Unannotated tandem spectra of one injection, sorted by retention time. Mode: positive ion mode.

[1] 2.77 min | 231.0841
strong (>30%): 97.0074 97.1009 111.0438 112.9894 113.0445 113.0568 120.9531 129.0023 130.8900 139.0227 142.9313 178.9513 195.0522 202.9810 216.9266 231.0813
medium (5-30%): 173.0860 212.8950

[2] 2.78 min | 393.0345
strong (>30%): 156.9808 275.0084
medium (5-30%): 138.9678 164.9305 256.9958 302.9399 374.8988
weak (<5%): 66.9853 174.9939 184.9752 226.8959 266.8997 276.0070 276.9308 294.9047 296.0653 318.9524 338.8867

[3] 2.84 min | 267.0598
strong (>30%): 122.0687 122.9917 126.0235 135.0172 136.9307 162.9823 166.9383 221.0316 234.9090 248.9627 267.0574
medium (5-30%): 122.1148 203.0150 230.9589
weak (<5%): 123.0496 218.1191

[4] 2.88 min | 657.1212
strong (>30%): 528.0829 637.1175 657.1235
medium (5-30%): 211.0043 318.0637 332.0275 350.0319 352.0564 384.0309 488.0555 583.0707 594.0829 635.1353 639.1122 640.0966
weak (<5%): 510.0672 534.0913 612.1005

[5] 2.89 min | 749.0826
strong (>30%): 651.1057
medium (5-30%): 344.0237 522.0582 633.0912
weak (<5%): 124.0028 178.0130 215.0407 222.0586 224.0717 378.0117 536.4937 576.0602 651.5081 653.0538 653.1840 679.0818

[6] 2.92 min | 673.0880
strong (>30%): 673.0853
medium (5-30%): 325.9438 334.0323 366.0061 399.9972 506.0926 520.0851 526.5325 531.9631 544.0521 635.1525 655.0741 663.5931
weak (<5%): 441.0037 558.9462 616.0654 634.8896 638.1070

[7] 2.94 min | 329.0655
strong (>30%): 80.9487 176.0667 200.8874 268.0316 279.0572 297.0566 310.9339 318.0211
medium (5-30%): 76.0366 136.9294 172.9092 221.0272 236.9523 243.0420 271.0254 273.8228 278.9597 289.0234

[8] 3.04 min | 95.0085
strong (>30%): 95.0084
medium (5-30%): 76.9273 76.9643 76.9973 84.9606 92.9936
weak (<5%): 58.9553 60.9865 64.0055 88.9546 92.9589

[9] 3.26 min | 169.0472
strong (>30%): 136.9318 169.0484
weak (<5%): 99.0454 118.9172 132.9586 151.0348

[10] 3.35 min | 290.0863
strong (>30%): 158.0453 208.0256 290.0878
medium (5-30%): 74.9310 98.9849 182.8823 187.0318 195.9500 224.8993 236.9315 257.9209
weak (<5%): 240.1091

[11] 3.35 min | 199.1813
strong (>30%): 58.0642 84.0835 84.9590 102.9429 120.9531 123.1184 126.0914 134.9432 166.9581 182.1543 199.1830
medium (5-30%): 60.0434 61.0837 122.9727 138.9643 148.9601 150.9603 180.9169

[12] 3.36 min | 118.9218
strong (>30%): 101.0086 118.9205
medium (5-30%): 59.0679 68.9813 79.9539 84.9607 86.9624 86.9902 90.9027 90.9785 100.9826
weak (<5%): 58.0637 62.9488 62.9810 88.9963

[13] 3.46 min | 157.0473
strong (>30%): 72.9353 84.9947 92.8990 92.9783 137.0196 138.9269 138.9610 157.0484
medium (5-30%): 58.9495 97.9899 100.9534 120.9519 126.9609
weak (<5%): 92.9278

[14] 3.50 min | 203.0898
strong (>30%): 76.9290 84.9593 138.9632 152.9795 170.9912 171.0633 185.0074 203.0876
medium (5-30%): 74.9315 85.0107 120.9514 122.9696 134.9435 140.9363 148.0000 154.9555 156.9970 166.9952

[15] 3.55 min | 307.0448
strong (>30%): 84.0467 130.0487 174.9984 179.0488 184.0722 186.9254 204.9004 206.9068 243.0468 249.0232 253.8566
medium (5-30%): 80.9493 148.0874 220.8822 224.9055 225.8226 242.8811 288.9073

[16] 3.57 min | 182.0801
strong (>30%): 150.0562 151.9644
medium (5-30%): 55.9333 84.0113 84.9606 94.0624 117.9285 118.9229 118.9396 121.9566 122.0573 124.9022 136.9317 149.9705 163.9373
weak (<5%): 127.0166 138.9175 146.0474

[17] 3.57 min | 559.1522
strong (>30%): 159.0299 291.0676 390.8631
medium (5-30%): 80.9462 301.8139 346.8139 352.0633 390.8149 395.9780 416.7606 419.8025 430.7063 468.7044 472.6936 477.5112 523.7872 541.9370 548.3256

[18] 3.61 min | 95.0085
strong (>30%): 76.9290 95.0087
medium (5-30%): 73.0129 76.9640 76.9981 92.9937
weak (<5%): 75.0027 77.0852 93.0384

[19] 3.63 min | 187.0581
strong (>30%): 118.9207 136.9314
medium (5-30%): 58.0664 71.0456 74.9314 82.0513 111.0101 120.9765 124.9653 136.8810 138.9792 141.0549 154.9785 154.9953 168.8801 168.9495 168.9891 187.0548

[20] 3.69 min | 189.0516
strong (>30%): 56.9640 58.0626 74.9320 84.9599 100.9931 119.0044 120.9533 122.9718 138.9237 143.0035 152.9777 168.9186 170.9809 180.9104
medium (5-30%): 114.9953 133.0982 134.8932 145.0204

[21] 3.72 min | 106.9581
strong (>30%): 59.0078 74.9312 75.0023
medium (5-30%): 60.9860 77.0173 88.9533 89.0171
weak (<5%): 56.9656 79.0530 105.0122

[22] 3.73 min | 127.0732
strong (>30%): 59.0089 76.9955 79.0138 107.0061 109.0248
medium (5-30%): 64.9935 71.0488 75.0033 95.0090
weak (<5%): 109.0609

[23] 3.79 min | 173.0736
strong (>30%): 68.9809 98.9926 136.9306 154.9751 173.0706
medium (5-30%): 69.0708 74.9311 86.9927 106.9489 108.9760 112.9687 118.9177 122.9490 124.9618 140.9542 155.0530 163.9656
weak (<5%): 137.0428

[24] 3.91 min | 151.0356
strong (>30%): 132.8932 133.0226 151.0354
medium (5-30%): 103.0152 116.9854 122.9089 122.9465 122.9681 123.1176 140.9606
weak (<5%): 106.9582 112.0378 118.9791 133.9170

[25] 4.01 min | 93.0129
strong (>30%): 93.0132
medium (5-30%): 74.9317 75.0023
weak (<5%): 58.9545 60.9516 63.0003 64.9939 76.9245

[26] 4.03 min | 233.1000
strong (>30%): 136.9317 215.0903 233.0972
medium (5-30%): 84.9567 100.9897 142.9398 168.8708 168.9579 174.8788 175.8815 182.9356 182.9973 196.9141
weak (<5%): 61.0388 140.9123 182.9677 200.9394 214.9128

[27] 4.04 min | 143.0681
strong (>30%): 56.9650 89.0160 108.9626 110.9783 124.9949 136.9348 143.0679
medium (5-30%): 74.9281 83.0102 100.0334 103.0549 122.9427 122.9705 125.0371 136.9664
weak (<5%): 66.9893 89.0395

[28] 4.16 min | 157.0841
strong (>30%): 77.0392 85.9459 92.8978 108.9610 112.9866 120.9207 120.9524 124.9285 157.0841
medium (5-30%): 56.9417 85.9964 92.9780 111.0434 138.9310
weak (<5%): 85.9696 113.0185

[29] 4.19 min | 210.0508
strong (>30%): 210.0515
medium (5-30%): 85.9620 120.0783 177.9597 190.0417
weak (<5%): 85.9973 150.0229

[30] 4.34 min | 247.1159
strong (>30%): 247.1174
medium (5-30%): 127.0729 182.9348 196.8581 210.9073 214.8986 214.9185 214.9625 214.9952 215.0928 219.8931 228.8434 228.8821 228.9397
weak (<5%): 140.9773 228.8991 228.9838 229.0136

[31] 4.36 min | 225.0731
strong (>30%): 84.9601
medium (5-30%): 58.0618 83.0216 101.9493 102.9367 139.9932 156.9565 156.9886 160.9398 164.9007 167.8459 178.9048 188.9679 190.8574 192.9372 206.9288 225.0720

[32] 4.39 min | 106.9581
strong (>30%): 74.9310 106.9581
medium (5-30%): 77.0166 78.9606 88.9537 89.0180 97.9606
weak (<5%): 78.9974 88.9899 90.9429 105.0123

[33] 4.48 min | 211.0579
strong (>30%): 84.9588 110.9921 148.9460 164.9599 174.8786 211.0586
medium (5-30%): 80.9459 146.9362 176.9108 178.9555 184.8351 186.8273 192.9011
weak (<5%): 121.0103 148.9852 167.1980

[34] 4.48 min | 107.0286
strong (>30%): 59.0072 74.9313 75.0025
medium (5-30%): 77.0164 88.9514
weak (<5%): 60.9853 79.0564 89.0183 93.0127 104.9067

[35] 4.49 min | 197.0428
strong (>30%): 84.9614 98.9859 136.9290 146.9593 169.0424
medium (5-30%): 56.9604 59.0698 67.0547 70.9804 91.0513 113.0263 117.0328 132.9011 146.9391 147.0074 161.0303 168.8578 178.9029

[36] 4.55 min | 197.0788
strong (>30%): 74.9311 80.9476 84.9594 98.9830 117.0373 134.9981 136.0721 146.9357 146.9561 147.0125 149.9435 152.8665 158.8976 164.9694 165.0404 179.0779 197.0773
medium (5-30%): 162.9113

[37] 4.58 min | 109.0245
strong (>30%): 76.9283 79.0142 90.9794 109.0242
medium (5-30%): 60.9841 107.0078
weak (<5%): 58.9521 76.9815 80.9499 82.9600

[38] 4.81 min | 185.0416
strong (>30%): 106.9732 120.9529 136.9852 152.9778
medium (5-30%): 70.9963 102.9428 118.9198 121.0052 122.9703 134.8896 134.9672 138.9630 140.9241 152.9016 152.9454 153.0167 166.8611 166.9960

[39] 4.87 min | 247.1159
strong (>30%): 215.0902 247.1172
medium (5-30%): 83.0203 129.0096 136.0737 139.0240 140.9156 145.0161 170.9275 174.8746 196.9010 211.9217 226.8986 228.9198
weak (<5%): 134.9400 185.9627 185.9724 214.1187

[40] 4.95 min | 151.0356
strong (>30%): 84.9578 86.9543 103.0145 118.9843 133.0252
medium (5-30%): 56.9424 74.9296 77.0061 90.9714 93.9624 100.9535 104.9763 115.0216 117.9874 119.0072
weak (<5%): 133.0858 142.1678

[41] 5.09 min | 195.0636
strong (>30%): 84.9594
medium (5-30%): 74.9295 98.9892 109.0995 116.9843 118.9511 120.9390 136.0449 141.0397 142.9482 144.9366 145.9258 148.9559 150.9610 154.9184 176.8742 176.9622 177.0309

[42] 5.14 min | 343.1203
strong (>30%): 173.0486 209.0257
medium (5-30%): 307.1433
weak (<5%): 115.0083 129.0206 145.0172 157.0871 171.0347 194.8591 224.9156 258.8630 258.9140 264.8517 274.8767 275.0769 289.1302 305.1352 326.1689

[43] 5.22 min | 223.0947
strong (>30%): 84.9595 116.9836 125.0206 143.0439 159.9268 160.8648 172.9312 190.9384 191.0274 204.9082 204.9514 223.0956
medium (5-30%): 133.0157 142.9811 160.8987 160.9173 178.9550 220.8729

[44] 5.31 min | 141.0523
strong (>30%): 76.9285 79.0146 80.9447 95.0091 108.9740
medium (5-30%): 78.9668 82.9438 84.9599 96.9233 109.0202 123.0064
weak (<5%): 122.9474

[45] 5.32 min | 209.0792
strong (>30%): 56.9659 102.9418 115.0159 128.9448 153.0900 209.0800
medium (5-30%): 84.9570 131.0060 137.0238 172.9357 190.9341 191.0501
weak (<5%): 129.0044

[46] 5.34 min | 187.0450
strong (>30%): 68.9826 136.9316
medium (5-30%): 53.0391 73.0633 74.9288 83.0510 86.9941 109.0641 112.9710 124.9664 125.0458 138.9807 141.0352 154.9762 168.9930
weak (<5%): 118.9206 154.9402 159.0760

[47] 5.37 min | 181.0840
strong (>30%): 84.9599 123.0411 134.9415
medium (5-30%): 88.9513 93.0117 102.9922 116.9317 116.9761 131.9356 134.9859 143.0464 145.0058 149.0006 150.9587 162.9348 181.0860
weak (<5%): 119.9898 162.9619

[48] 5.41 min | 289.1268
strong (>30%): 289.1276
medium (5-30%): 75.0104 111.0437 212.8953 219.8634 220.8857 224.9054 228.8823 257.0983 270.9082
weak (<5%): 158.1194 162.9725 183.0675 185.0414 196.9138 232.8956 252.9091 256.9671

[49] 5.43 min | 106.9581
strong (>30%): 74.9317 89.0201 90.9433 97.9574 106.9567
medium (5-30%): 75.0012 76.9271 77.0181 84.9586 88.9515 88.9913 105.0096
weak (<5%): 87.9416 93.0083

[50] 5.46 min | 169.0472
strong (>30%): 118.9200 136.9322
medium (5-30%): 56.9625 81.0665 81.9489 89.0009 96.9942 98.9825 104.9286 108.9135 119.0124 124.9105 133.0260 138.9831 151.0089
weak (<5%): 119.1319 132.9783 150.9853

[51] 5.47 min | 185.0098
strong (>30%): 56.9652 120.9977 122.9684 123.0121 123.0768 136.9833 137.0367 152.9798 167.0002
medium (5-30%): 104.9595 106.9690 120.9527 127.0389 153.0973 154.9838 156.9932 165.0083 180.9119

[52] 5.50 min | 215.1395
strong (>30%): 136.9315 140.9185
medium (5-30%): 83.0876 84.9602 107.0338 118.9224 138.9738 144.9359 145.0587 151.0062 164.9024 164.9647 181.9068 182.9070 196.9234 196.9842
weak (<5%): 105.0268 178.8900

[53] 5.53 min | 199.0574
strong (>30%): 84.9588 120.9535 138.9637 150.9637
medium (5-30%): 55.0547 82.9465 95.0172 102.9428 121.0022 130.9511 148.9554 150.9991 152.9030 162.9095 166.9618 166.9920 180.9124 180.9748

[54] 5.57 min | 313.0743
strong (>30%): 233.0702 277.0968
medium (5-30%): 100.9923 145.0172 189.0439
weak (<5%): 231.0538

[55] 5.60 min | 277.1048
strong (>30%): 100.9888 145.0188 189.0437 233.0701 277.1053
medium (5-30%): 84.9597 150.9729 184.8272 187.0216 190.0448 195.8801 196.8578 197.0134 215.0577 226.8997 231.0497 241.8973 259.1154

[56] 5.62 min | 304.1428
strong (>30%): 304.1419
medium (5-30%): 259.0138 263.8792
weak (<5%): 186.0530 198.9906 253.9452 261.1271 267.8972 268.8022 272.9082 276.9091 285.9002 286.0220 286.9319 287.1498

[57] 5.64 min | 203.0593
strong (>30%): 56.9644 84.9595 100.9909 122.9692 138.9633 139.0004 152.9796
medium (5-30%): 68.9978 74.9306 83.0205 108.9682 115.0071 143.9428 146.9386 166.9565 166.9942 170.9418 170.9857

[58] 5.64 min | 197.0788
strong (>30%): 56.9396 136.9298 146.9592 147.0015 148.9656 165.0420
medium (5-30%): 82.9504 84.9585 107.0850 120.9789 123.0429 133.0222 135.0333 150.9810 178.9039 178.9346 185.9644 197.0765

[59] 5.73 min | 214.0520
strong (>30%): 58.0639 94.0196 109.1026 126.0344 136.9305 138.0298 151.9225 181.9330
medium (5-30%): 55.9335 74.9287 87.9827 120.9572 133.9091 158.9007 195.9094
weak (<5%): 84.9616 109.1363 181.9050

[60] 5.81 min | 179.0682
strong (>30%): 84.9593 131.0087 135.0911 146.9595 147.0050 148.9600
medium (5-30%): 85.9604 87.0180 88.9693 110.9335 116.9915 117.0292 118.9856 126.9679 130.9536 147.0415 160.9387 161.0283

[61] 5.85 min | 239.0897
strong (>30%): 84.9601 87.9619 143.0409 148.8687 160.9393 162.8980 172.8492 175.8876 179.0184 184.8317 188.9043 192.9613 202.9793 220.9263 239.0915
medium (5-30%): 71.0833 140.9127 184.9076

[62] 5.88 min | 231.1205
strong (>30%): 84.9609 231.1198
medium (5-30%): 56.9625 88.9786 98.9580 112.8981 156.8849 168.9001 168.9825 180.8781 180.9732 194.9366 198.8706 199.0912 199.9365 212.9008 212.9978
weak (<5%): 183.9309

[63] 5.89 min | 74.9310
strong (>30%): 74.9308
medium (5-30%): 65.9761
weak (<5%): 50.9713

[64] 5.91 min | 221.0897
strong (>30%): 56.9645 84.9597 93.0119 140.9321 140.9522 170.9408 174.8786 188.9099 188.9518
medium (5-30%): 134.9369 167.9336 180.9080 184.9647 192.8850
weak (<5%): 140.9976

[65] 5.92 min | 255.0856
strong (>30%): 255.0858
medium (5-30%): 118.9206 193.0429 197.0392 218.8538 227.8775 236.9549 236.9752
weak (<5%): 149.1333 190.9022 195.0663 211.0988 211.9934 219.0503 222.9238 236.8599 236.9171 237.8669

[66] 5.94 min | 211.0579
strong (>30%): 211.0579
medium (5-30%): 131.9284 172.0571 176.9210 176.9533 178.8823 178.9563 178.9846 192.9081 192.9417
weak (<5%): 84.9592 172.0725 192.9847 193.0509

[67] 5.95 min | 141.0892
strong (>30%): 59.0082 76.9267 80.9462
medium (5-30%): 76.9390

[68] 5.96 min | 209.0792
strong (>30%): 84.9601 162.9409 172.9337 209.0795
medium (5-30%): 74.9317 92.9498 116.9299 128.9669 129.0197 135.0049 137.0839 156.9710 161.0326 162.1102 169.0138 177.0458 178.9801 190.9435

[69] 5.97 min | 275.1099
strong (>30%): 243.0830 275.1111
medium (5-30%): 66.9856 129.0371 136.9281 173.0753 174.8977 189.0440 206.9383 210.8517 214.1457 215.8576 216.1583 221.0162 224.9341 228.8676
weak (<5%): 170.9249 180.8610

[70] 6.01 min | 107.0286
strong (>30%): 74.9314 75.0022
medium (5-30%): 51.9697 59.0077 62.9827 77.0181 84.9598 88.9517 89.0187 107.0272
weak (<5%): 51.9863 74.9582 78.9208 93.0137

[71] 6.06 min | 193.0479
strong (>30%): 84.9597 128.9678
medium (5-30%): 56.9424 58.0628 72.9593 82.9511 92.9410 120.9326 122.9476 123.9088 129.0180 131.0079 134.0779 147.0157 153.0222 154.9566 161.0161 174.9717

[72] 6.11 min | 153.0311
strong (>30%): 81.0020 84.9592 88.9527 97.9660 104.9584 107.0164 109.0309 120.9550 121.0058 122.9690 135.0182
medium (5-30%): 60.9517 88.9071 90.9940 93.0086 107.0843 121.9327 136.9311

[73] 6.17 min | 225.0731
strong (>30%): 56.9636 84.9613 140.9525 166.0848 188.9272 192.9386 192.9877 206.8719 225.0750
medium (5-30%): 93.0522 118.9234 125.9948 137.0564 148.9469 150.9162 188.8220 193.0347 207.0639

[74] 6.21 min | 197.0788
strong (>30%): 84.9613 117.0285 134.9168 140.9195 143.0409 146.9613 147.0421 150.9488 151.0073 152.8659 164.9373 164.9715 187.9022
medium (5-30%): 116.9311 133.0219 155.0217 179.1924 184.8843

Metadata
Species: Mus musculus
Acquired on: 6545 Q-TOF LC/MS
Sample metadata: material: bronchoalveolar lavage fluid; health: healthy; latitude and longitude as deposited: 40.00 N, 83.02 W; treatment: untreated control; extract: chloroform-methanol-water (1:3:1)
Project: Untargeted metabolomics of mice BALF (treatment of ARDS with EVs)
